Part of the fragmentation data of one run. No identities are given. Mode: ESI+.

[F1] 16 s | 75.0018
60.9873 8
75.0015 100

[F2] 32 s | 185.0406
55.0161 12
84.9590 6
88.9510 16
92.9478 10
106.9743 26
118.9728 15
120.9509 13
121.9544 4
122.9665 51
124.9707 8
136.9844 100
138.9319 7
138.9596 22
140.9128 6
146.9306 5
148.9585 20
152.9572 15
152.9783 20
156.9843 18
157.8969 6
166.9611 45
166.9938 29

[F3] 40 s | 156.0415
58.9599 19
66.9827 16
78.9829 60
79.0286 2
91.9490 18
92.9928 23
95.0101 57
95.9578 49
96.9913 6
97.9590 43
111.0440 33
112.0511 100
137.9014 5
138.9632 38
146.9142 32
156.0405 40

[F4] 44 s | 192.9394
128.9650 2
146.9377 18
146.9742 15
160.9623 4
167.9312 1
172.0953 3
174.9411 6
183.9278 11
192.9396 100

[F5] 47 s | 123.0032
56.9629 3
76.9971 4
84.9592 2
86.9549 11
90.9782 3
95.0076 52
104.9753 8
105.0015 3
113.9977 7
123.0027 100

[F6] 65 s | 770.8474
90.9762 10
158.9613 10
226.9497 100
294.9348 9
362.9256 42
430.9110 26
498.8981 8
566.8831 6
634.8677 7
702.8572 3

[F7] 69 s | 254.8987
80.9463 31
186.9120 100
187.7729 5

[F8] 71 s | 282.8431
73.9152 3
98.9150 16
98.9588 1
164.9272 16
224.8628 1
244.8671 2
244.8978 1
246.8630 16
282.8429 100

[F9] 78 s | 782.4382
80.9465 23
96.9202 23
138.9061 12
196.8651 23
200.8593 16
222.8881 15
254.8206 27
256.8192 51
258.8094 22
314.7779 39
316.7734 20
372.7337 33
374.7268 20
376.7299 12
430.6926 24
432.6914 100
534.6603 19
546.6116 19
548.6077 52
594.6086 18
606.5656 37
608.5551 17

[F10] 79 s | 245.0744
83.0197 6
143.0308 11
186.9122 54
186.9507 2
186.9833 2
245.0734 100

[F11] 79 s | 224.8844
121.0115 4
164.9286 44
224.8848 100

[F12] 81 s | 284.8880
164.9282 15
166.9691 4
187.0593 6
246.8615 2
263.3102 1
266.8728 15
284.8866 100

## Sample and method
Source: Mus musculus
Mass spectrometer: 6545 Q-TOF LC/MS
Treatment: LPS ARDS plus IL10 engineered EVs
Latitude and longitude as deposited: 40.00 N, 83.02 W
Health: ARDS model
Extract: chloroform-methanol-water (1:3:1)
Material: bronchoalveolar lavage fluid
Project: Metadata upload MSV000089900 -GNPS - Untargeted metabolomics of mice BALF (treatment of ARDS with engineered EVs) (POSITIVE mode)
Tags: BALF, Mouse, ARDS, Extracellular vesicles
